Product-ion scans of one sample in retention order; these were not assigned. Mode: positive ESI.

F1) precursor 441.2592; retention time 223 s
strong (>30%): 111.0730 133.0864 145.0752 151.0379 182.0803 183.0993 211.1194 222.0614 231.0515 271.7431 295.9369 303.1200 303.1478 362.1016 394.0826 439.2265 439.2715 441.2554

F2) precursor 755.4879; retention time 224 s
strong (>30%): 151.0721 337.1374 338.1432
medium (5-30%): 202.0628 228.9754 234.8292 335.1945 337.1113 397.2171 457.1898 465.6780 577.5318 579.3550 627.8527 654.6818 661.2964 708.2276 747.7141

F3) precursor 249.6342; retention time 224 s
strong (>30%): 86.9577 132.0839 132.9726 135.0618 151.9833 158.9943 161.1365 182.8382 191.9429 192.1525 193.9910 213.0986 227.0855 230.9336 231.0424
medium (5-30%): 216.9176

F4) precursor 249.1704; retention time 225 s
strong (>30%): 92.0107 98.9761 119.8848 153.0226 158.9967 207.1314 210.1433 227.0105 232.0718 247.0805

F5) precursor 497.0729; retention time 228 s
strong (>30%): 109.1044 262.0891 285.0450 319.9370 331.1300 341.1212 356.0992 367.0711 405.1599 439.1708 463.1827 477.1261 477.2806 479.9422 489.0429 489.9761 491.2719 495.2896

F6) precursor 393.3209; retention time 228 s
strong (>30%): 149.0249 153.0867 163.1152 184.0996 197.9886 203.1561 210.0945 259.1372 295.1947 322.0509 329.1380 333.1352 349.0903 354.1345 370.1654 373.1958 390.2450 391.2090

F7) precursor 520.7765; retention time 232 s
strong (>30%): 133.0831 137.0578 149.1002 155.1005 177.1138 199.1352 217.0907 221.1411 265.1663 280.1782 287.6847 352.1902 384.2310 397.2450 462.1042 471.7953 513.2904 516.1659

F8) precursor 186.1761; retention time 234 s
strong (>30%): 99.0633 146.1028 147.9726 148.1034 163.1136
medium (5-30%): 116.9533 127.0989 128.0968 143.9941 145.1051 146.8951 147.0978 151.0698 163.9192 166.1096 182.1314
weak (<5%): 113.8402

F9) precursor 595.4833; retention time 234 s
strong (>30%): 207.1030 251.0876 263.0822 265.1031 320.1328 330.1061 375.0855 417.1604 418.1577 423.1618 426.0195 465.1417 572.6556 574.1993 578.3596 593.3152 593.3585 593.7441

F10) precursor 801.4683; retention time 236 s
strong (>30%): 129.0714 175.0692 181.0481 192.0813 243.0625 288.1302 314.1479 319.0975 343.1563 411.1411 416.1509 427.1453 506.1253 577.4840 587.1974 629.1048 674.1810 712.2311

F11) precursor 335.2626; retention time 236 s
strong (>30%): 139.0612 155.0673 159.1197 167.0783 181.0454 192.0670 193.0886 216.0657 230.0002 235.1281 272.0712 272.7773 278.8740 279.0667 281.1880 321.1694 333.1895 333.2149

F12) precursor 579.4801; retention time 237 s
strong (>30%): 133.0866 199.1180 199.7924 223.0944 253.1677 265.1635 309.1916 331.2094 375.2317 396.2302 402.2812 429.1419 456.9217 537.6674 562.6149 577.3160 577.6082 577.6825

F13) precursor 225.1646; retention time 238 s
strong (>30%): 101.9536 155.9730 160.9850 185.0997 195.0705 223.0995
medium (5-30%): 113.9601 115.9548 178.9978 186.9532 192.9918 200.9669 207.0799 209.0315 209.1503

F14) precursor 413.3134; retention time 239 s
strong (>30%): 123.0403 177.0970 183.0967 219.0622 221.1108 225.1230 237.1094 239.1205 261.1107 265.1322 267.1219 293.2153 319.1047 321.2444 342.1510 353.1280 378.1011 411.3067

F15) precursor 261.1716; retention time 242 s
strong (>30%): 133.0622 144.1135 164.9960 169.0071 173.0088 199.1154 202.0630 217.1054 218.9445 245.0800 247.8852 248.9859 259.1148 259.1789
medium (5-30%): 149.1003 213.8488 223.0322

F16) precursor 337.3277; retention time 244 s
strong (>30%): 85.1104 137.0554 155.0897 183.1774 192.0781 223.1599 234.1894 235.9619 252.0753 279.2397 335.1335 335.1800
medium (5-30%): 119.1366 205.8335 208.9942 296.9887 317.1670

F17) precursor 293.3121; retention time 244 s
strong (>30%): 160.1326 209.1179 261.9699
medium (5-30%): 97.1046 125.1014 126.8836 134.9994 142.1211 147.1171 194.1879 202.9520 228.9062 229.0447 252.1606 273.1488 273.2113 275.2146 291.2033

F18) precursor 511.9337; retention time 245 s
strong (>30%): 133.0839 173.0586 221.1362 267.1611 269.1812 282.0966 287.1754 293.2120 309.1961 345.0944 373.9459 397.2690 470.1201 489.0695 497.8695 504.7837 509.2915 510.2925

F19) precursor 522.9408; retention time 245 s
strong (>30%): 131.0502 155.0972 179.0379 199.1266 221.1408 235.8092 279.8453 314.8610 331.1953 353.9437 367.8760 397.2333 512.2858 517.3104 520.2908 520.3288 521.2369 521.2764

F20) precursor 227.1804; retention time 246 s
strong (>30%): 79.9024 103.0939 142.9598 143.0121 145.9297 152.0668 153.8410 154.9684 158.9944 173.0612 182.0590 185.9427 186.9534 198.9778 207.1030 207.1431 225.1227 225.2126

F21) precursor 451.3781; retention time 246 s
strong (>30%): 143.1073 144.0777 145.0154 177.1156 188.0950 250.8008 293.2154 298.9362 305.1293 363.4397 387.0991 390.9608 393.2183 413.2662 414.2416 424.1243 431.2592 449.2429

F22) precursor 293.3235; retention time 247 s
strong (>30%): 123.0447 126.8702 141.9576 142.1244 143.1144 152.9489 160.1345 161.0255 188.0787 221.1256 234.9666 235.0337 243.9382 273.2279 274.2220 277.1656 281.0815 285.0988

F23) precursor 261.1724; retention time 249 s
strong (>30%): 96.9127 171.1167 172.1046 173.0430 231.9449 237.0270 259.0702 259.1086
medium (5-30%): 197.1131 257.7652

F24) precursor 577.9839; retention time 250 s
strong (>30%): 125.0637 158.0701 178.0968 256.1577 257.8166 279.1503 287.1703 308.8318 423.2155 449.2356 478.1267 484.1758 485.2929 488.0495 565.8439 572.6800 573.8805 575.3066

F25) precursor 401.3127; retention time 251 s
strong (>30%): 95.0880 139.0028 145.0970 157.1010 161.0685 163.0442 163.0696 190.0596 208.0778 221.9757 294.0270 329.1744 383.2006 383.2724 384.0870 385.2733 393.6803 399.1870

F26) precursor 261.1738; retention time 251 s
strong (>30%): 116.8716 199.1436 201.0659 214.0992 220.1062 225.1829 233.1707 245.1051 245.1362 258.9901
medium (5-30%): 166.9776

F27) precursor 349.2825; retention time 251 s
strong (>30%): 137.0632 138.9277 141.0866 209.1095 233.1100 275.9415 277.2155 285.0452 291.1579 297.0851 301.0524 316.0981 333.1537 347.1886
medium (5-30%): 331.1158

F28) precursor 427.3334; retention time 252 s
strong (>30%): 117.0932 143.1073 155.1022 195.0401 207.0028 209.0690 209.1611 239.0528 277.1358 287.1349 314.9986 371.2496 384.7187 386.9543 425.2191 425.2474 425.2806
medium (5-30%): 384.3987

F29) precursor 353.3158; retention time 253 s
strong (>30%): 101.0836 135.1220 142.9027 188.1005 214.0380 246.0747 250.1238 286.7372 288.2047 290.1774 306.1624 309.1779 318.9555 331.3148 334.0766 351.1680 351.2071 351.2327

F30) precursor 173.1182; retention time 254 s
strong (>30%): 115.0333 130.0158 131.0433 147.9146 171.0620 171.0958

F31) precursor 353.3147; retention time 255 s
strong (>30%): 156.1024 173.0717 187.0732 191.1638 222.1031 229.1081 243.0410 259.0957 259.1693 277.1458 279.0570 309.8290 315.1930 331.1953 333.1572 334.2330 351.2157 351.2798

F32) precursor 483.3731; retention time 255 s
strong (>30%): 119.0802 122.0338 171.0984 209.0950 233.1281 258.0910 275.1586 325.1220 364.2519 387.2024 391.1458 462.8318 467.1132 471.8474 481.1637 481.2010 481.2308 481.2747

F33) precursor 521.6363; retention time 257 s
strong (>30%): 115.0375 149.0590 269.1617 281.2150 293.1166 310.2038 324.2257 331.1591 389.1454 401.9225 478.1438 502.2745 508.9767 513.3041 518.2748 519.2050 519.2823 519.3334

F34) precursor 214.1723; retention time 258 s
strong (>30%): 96.0488 109.0317 118.9652 128.9811 131.9286 143.9918 157.0336 162.1105 174.9904 182.0778 196.9734 207.1031

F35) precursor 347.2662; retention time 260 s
strong (>30%): 147.0278 226.9928 260.9951 275.1916 293.2154 307.0962 329.1345 329.2236 329.2354 329.2438 341.1948 345.1720
medium (5-30%): 345.2570

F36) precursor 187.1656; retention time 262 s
strong (>30%): 97.9023 97.9574 117.8847 127.0944 127.9617 128.9856 129.0850 144.9890 155.1120 162.9526 163.0949 163.1226 163.9396 163.9727 165.0767 169.0433 184.0240 185.1050

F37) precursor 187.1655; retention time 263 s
strong (>30%): 92.8678 96.0176 97.0067 104.8916 129.0602 133.9335 139.9756 141.0912 143.9559 143.9965 145.9273 153.0966 163.1101 165.0701 169.0899 171.1062 185.0755 185.1134

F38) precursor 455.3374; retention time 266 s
strong (>30%): 123.0402 146.0979 180.0856 189.1688 190.1141 199.1264 241.1399 263.9411 277.7288 288.2382 291.0454 309.1671 358.1822 359.1468 365.1939 389.2352 452.0098 453.2528

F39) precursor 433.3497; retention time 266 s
strong (>30%): 115.0374 125.0991 216.7506 219.1092 227.1261 245.1427 293.0414 331.1877 397.2196 415.2336 416.2296
medium (5-30%): 271.9596 375.2201 396.2381 397.3439 415.2948 417.2706 431.2392

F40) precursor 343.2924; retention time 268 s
strong (>30%): 115.0417 125.0479 129.0668 135.0802 145.1015 201.8337 223.1508 260.8952 265.0316 267.0664 278.2429 288.1098 291.0691 293.2048 303.1130 321.0516 325.0964
medium (5-30%): 339.8616

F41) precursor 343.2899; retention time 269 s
strong (>30%): 94.0796 116.9639 153.0914 191.0837 224.0522 235.9677 242.1078 282.0827 285.1723 291.1913 292.0339 295.1328 305.1602 333.1966 341.0399 341.2641
medium (5-30%): 324.7359

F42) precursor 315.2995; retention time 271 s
strong (>30%): 111.9808 133.0599 146.1052 149.0079 193.9911 195.1012 245.0768 250.9615 253.7176 254.2535 257.0020 269.1746 271.1597 273.0201 296.1904 298.9224 299.1805 313.1544

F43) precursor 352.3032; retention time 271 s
strong (>30%): 139.1129 161.1290 177.0573 188.0868 193.1219 197.0598 211.1455 252.9702 265.1776 274.9803 287.1214 295.9233 302.9955 330.1748 333.2006 342.7474
medium (5-30%): 177.1447 308.0906

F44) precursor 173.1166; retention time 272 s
strong (>30%): 98.9862 122.9830 124.1109 130.0046 132.0018 135.1221 156.8741 171.0595

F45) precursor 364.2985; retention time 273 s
strong (>30%): 108.0492 135.0411 167.0656 193.0280 240.1093 289.1717 307.1486 316.2253 324.8817 330.9528 337.1090 341.9377 349.2020 353.6594 358.1487 362.1058 362.2535
medium (5-30%): 346.3449

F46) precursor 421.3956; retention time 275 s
strong (>30%): 222.0794 229.1925 261.9218 299.2013 323.2233 338.0269 339.2095 344.8284 360.1321 375.6523 382.2485 383.1710 385.2420 387.2245 398.2373 414.1851 419.2351 419.2740

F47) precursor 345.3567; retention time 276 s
strong (>30%): 118.0922 190.9740 217.1933 226.2164 227.2213 231.0577 243.0192 245.1361 248.1170 254.8916 300.1105 303.0648 306.2355 307.1799 325.1972 343.1903
medium (5-30%): 132.9865 153.0227

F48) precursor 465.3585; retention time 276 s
strong (>30%): 133.0852 155.0823 174.8982 225.1141 247.0932 266.9529 271.0418 323.1982 360.1282 360.1773 365.1524 396.9795 407.1891 423.9399 440.1638 443.2877 444.8474 463.1870

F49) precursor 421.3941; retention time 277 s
strong (>30%): 121.9503 149.0905 156.9487 202.1507 247.0901 252.9386 292.1363 294.9897 313.1016 313.2075 337.1786 348.9342 389.2748 394.0986 403.2719 405.2321 419.2285 419.2721

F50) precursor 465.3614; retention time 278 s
strong (>30%): 234.9908 245.0674 264.9344 295.2629 305.1395 307.1531 321.0695 349.2499 364.2098 374.0917 389.2274 403.2116 405.1757 421.9999 426.9149 427.6964 429.2409 463.2621

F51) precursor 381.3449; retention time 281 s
strong (>30%): 161.9812 176.0579 225.0185 234.1133 240.2325 247.1338 297.9908 302.1060 306.1414 313.0769 323.2839 336.9410 341.0330 342.2356 344.2287 350.1654 351.2386 379.1903

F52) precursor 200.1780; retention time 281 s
strong (>30%): 101.1096 101.9476 113.9559 125.0257 155.1219 158.0799 158.9631 159.0018 159.9687 175.0903 183.9619 191.1252

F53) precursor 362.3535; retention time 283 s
strong (>30%): 107.0813 126.0334 126.0490 136.0673 153.0916 167.0701 178.1153 191.1087 193.0998 197.0515 216.9910 240.2339 262.2108 307.2707 316.1580 320.0469 345.1017 360.3246

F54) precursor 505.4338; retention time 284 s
strong (>30%): 121.1015 142.0928 228.9094 276.1398 291.1952 296.1735 345.1980 349.2690 370.6673 390.1509 421.1793 447.3102 449.8049 460.2885 465.4339 488.3351 503.2531 503.3113

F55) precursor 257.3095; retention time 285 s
strong (>30%): 121.0271 123.1155 133.1381 138.1339 139.1131 219.8878 237.2200 255.1108
medium (5-30%): 153.1262 189.9910

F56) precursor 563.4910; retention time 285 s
strong (>30%): 133.0853 251.1351 265.8262 328.9506 330.6742 330.8117 369.7141 370.2423 371.1579 373.2038 395.1555 407.1974 421.2611 439.5049 477.9309 481.7577 561.3014 561.3388

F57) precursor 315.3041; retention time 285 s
strong (>30%): 107.9665 111.0836 140.9614 161.9839 196.0363 210.1956 227.0529 239.8628 257.0501 277.1725 278.1240 283.0801 291.1477 293.2803 301.1042 304.1363 313.1758 313.2004

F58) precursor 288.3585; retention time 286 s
strong (>30%): 102.0943 105.8556 106.0829 109.1023 121.1013 160.1303 172.9511 182.0695 217.2225 222.9637 241.2350 242.9880 244.0561 245.0674 259.1274 272.2505 273.2162 286.2878

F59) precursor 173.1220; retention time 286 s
strong (>30%): 103.0211 130.0066 139.9802 147.9822 148.0403 155.1045 158.1214
medium (5-30%): 131.9284

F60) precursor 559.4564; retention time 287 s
strong (>30%): 213.1102 217.1668 221.1106 259.1947 276.1494 280.9212 280.9946 313.2141 363.2422 372.2238 376.6784 381.9680 464.1764 471.9549 500.2426 525.2963 526.2726 556.3086

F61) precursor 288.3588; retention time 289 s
strong (>30%): 144.1015 160.1279 174.0047 199.1827 235.1984 237.9159 241.2364 253.1886 267.0992 273.0765 273.2114 279.1001 286.3036
medium (5-30%): 279.7121

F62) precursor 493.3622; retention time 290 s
strong (>30%): 83.0343 123.0778 222.1209 246.1465 256.1448 273.1424 288.1304 291.1917 317.2486 339.0482 346.0375 361.1975 393.2657 397.8719 402.0860 445.3932 452.1921 491.2684

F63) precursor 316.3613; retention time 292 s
strong (>30%): 280.2637 281.2657
medium (5-30%): 106.0729 120.0820 150.1030 194.9180 248.2428 250.2520 251.2506 275.7301 282.2672 297.7474 298.2722
weak (<5%): 112.0735 214.2170 256.2119 280.3283 308.6640

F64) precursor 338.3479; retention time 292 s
strong (>30%): 109.0962 110.1336 111.0815 179.0860 191.1336 220.7798 236.1272 237.0760 251.0090 268.8420 275.1093 275.1819 279.1004 303.3041 305.3625 320.2221 336.1858

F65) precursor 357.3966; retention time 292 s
strong (>30%): 254.2471
medium (5-30%): 78.9114 118.9283 210.9666 219.8849 227.0619 232.0298 250.8987 254.2806 255.2414 270.0995 274.9443 295.1062 298.9674 307.0860 337.1948 340.2108 355.2372

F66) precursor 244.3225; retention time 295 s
strong (>30%): 93.0694 114.0942 131.0001 135.0088 160.9877 163.7945 171.1688 187.9315 198.1340 198.9808 203.9682 214.0265 221.9402

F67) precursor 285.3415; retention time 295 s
strong (>30%): 93.9969 106.0880 107.0382 107.0876 135.0453 162.9451 177.9986 195.0208 196.0558 201.0152 223.0918 223.8324 225.8881 227.1968 227.9983 244.9837 248.2457 265.2459

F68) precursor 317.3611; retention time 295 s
strong (>30%): 95.0705 161.9688 214.2157 221.0341 225.9718 233.0098 247.0809 260.2212 271.8977 279.1968 279.2300 280.2617 281.2638 297.1297 298.2721 300.9282 315.1366 315.2327

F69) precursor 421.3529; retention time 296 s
strong (>30%): 154.0928 218.9445 233.1159 272.2060 273.1456 278.1105 302.9609 312.0217 318.9555 323.2268 331.2206 359.1433 377.1732 377.2234 380.9579 393.2262 413.7720 415.8509

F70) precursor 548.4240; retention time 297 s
strong (>30%): 102.0642 113.0191 123.0867 194.0826 241.7739 291.1577 312.8446 315.1293 402.2097 422.2660 468.1892 487.2494 492.3221 509.9870 515.8225 526.4922 538.4893 542.7872

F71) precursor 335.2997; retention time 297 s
strong (>30%): 151.1138 152.0447 161.0558 179.1098 197.0543 205.1975 219.0976 266.1700 271.2024 275.8191 299.1496 307.1311 309.8640 311.2665 319.1937 319.2185 331.0975 333.2049

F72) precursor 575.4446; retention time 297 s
strong (>30%): 213.1220 227.1294 240.0907 243.7207 245.1486 295.1914 354.1571 387.2010 407.2734 416.2416 417.2357 456.2844 523.7565 532.1916 533.2984 573.2129 573.3036 573.3463

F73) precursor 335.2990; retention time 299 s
strong (>30%): 144.9580 151.0357 169.1004 207.1404 211.0995 223.0918 256.1132 260.9375 261.1207 266.9597 293.1509 301.1285 319.2188 320.1830 331.2897 332.0108 333.1638 333.1898

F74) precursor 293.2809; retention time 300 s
strong (>30%): 121.0993 158.1151 158.9619 160.1308 185.0270 195.1836 197.0573 199.0510 201.0942 231.2516 247.0935 250.9712 273.2254 291.2870 293.2775
medium (5-30%): 207.1318 233.1101 243.7675

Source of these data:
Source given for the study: Homo sapiens
MS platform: maXis
Preparation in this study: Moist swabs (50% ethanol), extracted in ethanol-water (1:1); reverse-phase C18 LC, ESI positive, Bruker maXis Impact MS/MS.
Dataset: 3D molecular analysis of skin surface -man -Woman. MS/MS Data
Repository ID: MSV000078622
